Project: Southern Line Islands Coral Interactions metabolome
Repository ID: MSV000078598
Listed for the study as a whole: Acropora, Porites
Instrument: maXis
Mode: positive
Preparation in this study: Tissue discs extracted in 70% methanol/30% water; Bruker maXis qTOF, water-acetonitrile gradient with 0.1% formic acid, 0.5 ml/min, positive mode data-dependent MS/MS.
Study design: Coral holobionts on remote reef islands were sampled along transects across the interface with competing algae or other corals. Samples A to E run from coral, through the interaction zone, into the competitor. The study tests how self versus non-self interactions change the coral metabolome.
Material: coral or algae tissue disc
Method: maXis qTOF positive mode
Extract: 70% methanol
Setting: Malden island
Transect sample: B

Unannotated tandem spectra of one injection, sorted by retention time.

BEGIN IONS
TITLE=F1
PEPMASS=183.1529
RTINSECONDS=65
97.970 51
98.964 47
102.937 40
104.956 37
115.962 48
116.974 46
117.989 41
120.884 47
120.937 37
126.966 37
130.059 12
130.955 32
133.979 100
134.939 55
138.966 60
152.955 53
156.980 37
158.984 34
164.967 40
167.070 35
END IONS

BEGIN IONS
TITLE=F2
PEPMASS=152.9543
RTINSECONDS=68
92.904 38
93.900 20
94.898 40
103.044 38
104.061 35
106.925 39
111.009 31
116.930 23
123.039 48
128.018 41
128.036 64
134.944 57
135.944 100
148.030 48
151.128 43
END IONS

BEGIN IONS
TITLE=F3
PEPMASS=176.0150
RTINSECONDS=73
94.900 41
112.981 33
120.940 29
120.953 73
122.955 39
130.121 49
130.930 47
133.977 48
134.944 44
136.977 100
137.933 48
138.955 64
140.952 49
142.986 31
147.979 39
150.112 39
152.944 42
156.964 39
157.962 13
158.972 35
160.118 19
END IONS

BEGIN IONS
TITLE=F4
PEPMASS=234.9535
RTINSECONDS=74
107.085 45
109.076 66
113.962 27
122.056 39
135.045 22
138.967 55
154.940 58
161.962 81
168.059 31
168.922 47
168.956 61
172.947 42
174.977 72
176.909 27
176.936 66
182.980 39
184.134 62
192.969 61
196.862 59
198.928 70
199.929 31
201.932 54
212.925 50
216.140 80
216.940 100
226.958 35
232.961 58
233.171 70
END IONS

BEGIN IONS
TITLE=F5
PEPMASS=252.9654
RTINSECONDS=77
109.105 36
121.101 28
140.073 20
149.114 23
152.961 33
156.096 27
174.908 19
184.967 6
193.941 30
198.930 63
200.931 54
206.966 25
208.927 40
216.939 29
217.884 27
218.928 22
234.950 100
235.902 21
236.942 37
245.757 10
END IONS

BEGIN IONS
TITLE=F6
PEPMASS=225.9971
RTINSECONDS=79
92.129 56
100.962 41
101.936 53
101.958 52
104.958 46
114.959 35
116.930 38
116.960 45
118.964 37
120.950 64
122.966 39
126.973 40
134.943 43
138.961 54
140.951 45
140.984 41
141.017 49
142.078 34
146.927 36
148.953 55
156.974 100
160.899 51
166.959 41
170.964 45
174.984 38
176.005 40
178.916 45
184.970 39
END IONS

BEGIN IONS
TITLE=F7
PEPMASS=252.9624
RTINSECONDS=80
48.997 32
79.029 21
107.089 37
132.110 38
134.992 42
135.942 21
136.909 24
138.964 35
139.029 21
140.104 25
154.986 41
170.057 32
186.877 34
186.924 34
198.931 100
199.932 37
200.084 21
200.938 40
206.946 26
216.933 33
218.943 40
219.943 26
231.926 32
232.964 32
234.948 88
235.951 32
236.936 26
241.928 29
END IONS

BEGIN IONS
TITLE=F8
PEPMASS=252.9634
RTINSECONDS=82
113.964 14
138.961 20
142.928 18
173.922 22
182.923 27
183.918 26
185.929 9
185.972 16
198.929 70
199.920 27
200.926 16
203.919 26
216.941 43
218.935 20
226.940 6
234.949 100
235.946 27
236.893 20
236.954 48
252.960 30
END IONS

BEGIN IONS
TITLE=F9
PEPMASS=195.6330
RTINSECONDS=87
59.995 5
93.090 51
99.077 14
108.999 26
138.953 38
140.960 38
156.964 82
158.971 33
170.965 53
174.978 100
191.011 53
END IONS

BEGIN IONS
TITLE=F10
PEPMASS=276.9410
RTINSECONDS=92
143.000 42
154.167 16
175.124 42
179.001 36
180.945 34
185.962 12
193.894 25
194.906 41
198.928 100
199.935 43
207.023 54
212.918 43
213.913 53
215.944 36
229.912 35
234.949 46
235.926 53
236.945 37
242.913 38
252.926 49
258.921 45
260.094 52
261.943 36
273.181 18
275.155 41
275.254 34
END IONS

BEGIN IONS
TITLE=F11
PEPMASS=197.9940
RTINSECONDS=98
87.942 26
101.953 28
106.992 25
116.932 16
120.939 10
120.954 24
122.952 28
134.946 36
136.972 27
137.963 19
138.951 100
139.953 27
141.019 10
155.197 25
156.081 30
156.961 64
158.970 26
168.960 21
174.974 22
188.978 24
194.998 19
END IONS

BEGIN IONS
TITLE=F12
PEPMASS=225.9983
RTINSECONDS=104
78.951 56
97.064 52
98.962 43
105.072 37
114.959 32
116.943 28
116.967 43
117.942 26
118.967 36
120.924 39
120.951 100
128.020 49
128.947 32
138.965 52
143.961 29
146.939 32
148.961 30
152.952 41
156.971 65
166.956 54
174.979 40
176.986 42
179.969 33
182.937 49
192.039 58
192.978 48
207.069 40
213.075 36
END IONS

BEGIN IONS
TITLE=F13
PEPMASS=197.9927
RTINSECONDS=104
102.947 28
107.048 25
116.930 19
120.953 50
125.002 31
125.096 23
138.950 50
139.958 25
140.960 30
146.972 23
152.947 26
153.972 28
156.963 62
156.979 32
158.956 23
161.165 20
161.974 16
174.976 100
176.975 29
178.084 9
END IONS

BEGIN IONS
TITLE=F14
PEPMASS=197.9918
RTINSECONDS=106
101.950 23
120.948 29
122.950 58
133.907 27
136.920 42
136.972 30
138.924 34
138.958 66
138.965 61
139.951 26
140.960 12
145.896 31
153.062 24
154.989 29
156.963 100
157.961 26
158.971 27
159.109 14
159.989 25
166.928 43
172.965 39
174.967 86
176.979 34
182.915 38
188.975 26
END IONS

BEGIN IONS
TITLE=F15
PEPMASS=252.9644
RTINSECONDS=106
95.043 22
103.955 35
105.072 41
107.940 38
131.000 34
134.920 16
151.148 39
156.980 37
165.896 35
166.923 40
182.912 28
194.909 48
195.916 34
198.927 45
198.951 48
199.923 34
199.946 18
200.940 37
216.937 100
217.928 35
219.279 29
232.924 39
234.951 100
235.959 46
236.945 33
239.926 39
250.913 34
252.965 38
END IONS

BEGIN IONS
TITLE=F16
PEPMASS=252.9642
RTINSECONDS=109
124.083 34
128.020 27
134.094 44
138.968 42
140.955 42
142.180 63
154.964 47
165.921 50
170.966 29
173.935 58
175.809 29
180.920 42
182.902 33
198.928 100
199.926 31
200.932 35
208.926 44
213.918 34
214.947 28
216.937 59
220.063 40
230.926 48
234.952 49
235.938 33
235.962 19
235.993 38
237.730 19
237.954 44
END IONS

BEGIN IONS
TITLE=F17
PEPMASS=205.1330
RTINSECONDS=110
101.952 46
104.959 50
114.956 43
120.950 100
122.970 40
123.970 46
138.964 82
146.956 34
148.973 55
156.972 40
158.908 26
166.951 51
174.984 65
END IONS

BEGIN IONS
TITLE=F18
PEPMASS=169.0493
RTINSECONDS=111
109.092 30
116.927 35
122.996 34
124.971 43
134.943 100
136.913 17
152.947 12
END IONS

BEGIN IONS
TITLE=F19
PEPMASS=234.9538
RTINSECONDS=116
136.922 32
140.979 25
152.007 49
156.975 30
158.908 36
158.988 32
161.941 30
176.932 31
177.913 41
178.929 17
181.915 33
197.944 31
198.930 34
208.926 38
209.917 25
216.932 67
217.945 33
218.934 30
220.973 32
232.975 32
234.957 100
END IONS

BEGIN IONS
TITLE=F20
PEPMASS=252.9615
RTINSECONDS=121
124.045 34
136.928 24
140.069 24
168.976 16
170.961 16
177.916 25
180.913 25
198.927 53
199.921 15
199.954 25
200.913 21
200.938 28
216.940 100
217.924 39
234.947 52
235.028 7
235.941 25
236.955 29
237.939 15
252.958 24
END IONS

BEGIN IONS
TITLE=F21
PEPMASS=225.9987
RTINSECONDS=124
98.959 47
109.107 52
114.956 41
116.971 41
117.935 51
118.966 26
120.956 96
122.966 43
126.966 38
130.950 41
134.946 34
138.962 78
148.950 83
156.974 40
160.899 52
166.956 54
173.906 57
174.983 100
175.986 53
183.010 39
184.964 40
196.912 45
201.918 20
208.033 34
END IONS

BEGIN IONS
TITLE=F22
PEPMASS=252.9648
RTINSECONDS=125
95.090 43
111.080 33
128.981 25
130.009 31
138.961 28
140.068 33
141.074 26
165.914 26
167.038 31
170.067 35
174.992 25
176.901 32
186.918 25
187.934 40
189.161 28
190.909 25
195.905 33
200.991 31
211.055 29
213.924 26
214.927 27
216.245 28
216.932 51
217.931 28
218.934 28
231.920 36
234.948 100
236.948 31
END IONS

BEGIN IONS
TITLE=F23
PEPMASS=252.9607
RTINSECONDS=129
112.075 23
115.968 34
117.070 26
120.950 28
138.926 32
139.074 28
140.917 33
152.954 25
157.971 33
158.923 31
164.928 41
180.912 24
180.945 23
198.929 73
199.926 24
200.920 27
202.937 35
212.926 29
216.781 35
216.939 100
218.940 18
219.933 31
220.935 28
234.159 46
234.945 67
235.952 37
236.929 31
237.803 19
END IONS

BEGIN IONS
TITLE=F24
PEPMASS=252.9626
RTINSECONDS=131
52.917 35
103.978 32
120.950 29
133.089 26
147.132 46
148.032 10
150.161 17
155.974 54
157.969 52
164.931 30
176.975 13
180.921 23
198.934 37
199.937 25
200.931 80
201.915 35
208.923 37
216.921 25
216.941 63
217.943 28
222.901 35
234.950 100
234.979 29
235.880 17
239.939 42
252.964 30
END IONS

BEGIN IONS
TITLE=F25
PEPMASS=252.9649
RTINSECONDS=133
132.898 31
136.923 31
138.961 27
156.968 29
158.924 38
163.844 29
164.918 24
165.896 36
167.920 27
167.938 13
174.984 18
176.906 35
178.908 17
192.991 33
193.019 31
195.137 19
198.930 100
200.924 33
200.952 45
206.981 23
216.938 51
218.937 21
234.948 60
235.184 9
235.948 21
236.951 23
248.934 24
END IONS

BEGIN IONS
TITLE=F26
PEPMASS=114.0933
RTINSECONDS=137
92.077 40
99.229 13
114.093 100
END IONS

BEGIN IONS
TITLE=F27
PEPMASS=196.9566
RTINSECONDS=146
104.966 37
110.005 38
112.921 29
116.930 44
120.951 38
122.952 23
138.867 14
138.951 100
140.958 31
142.952 29
156.962 95
157.972 24
158.959 34
163.964 35
166.959 28
174.973 40
175.976 35
176.991 35
184.967 33
195.093 44
END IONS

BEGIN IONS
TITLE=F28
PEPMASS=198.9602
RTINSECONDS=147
96.943 32
103.012 14
112.073 22
116.928 22
120.946 23
121.064 17
122.948 17
134.937 19
138.949 39
139.826 10
139.951 24
140.078 18
140.970 20
141.962 18
143.171 3
145.976 23
148.961 22
156.963 53
158.971 28
170.961 32
174.970 100
175.973 23
176.980 45
194.901 27
195.936 30
END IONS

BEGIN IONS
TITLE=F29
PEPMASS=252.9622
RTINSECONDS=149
119.083 27
121.049 21
122.864 16
134.932 18
144.011 22
149.963 25
150.918 18
156.920 22
158.926 19
162.976 31
165.906 20
174.995 22
177.916 21
179.915 22
181.993 21
183.980 22
198.892 26
198.930 46
199.924 34
200.943 20
216.939 28
217.949 23
218.938 25
234.949 100
235.947 19
236.949 24
249.930 41
252.962 35
END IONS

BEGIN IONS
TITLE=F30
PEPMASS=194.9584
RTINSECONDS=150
100.952 35
110.009 23
116.933 36
138.945 23
140.955 30
156.962 100
174.975 39
178.910 25
178.953 29
179.142 37
192.977 48
END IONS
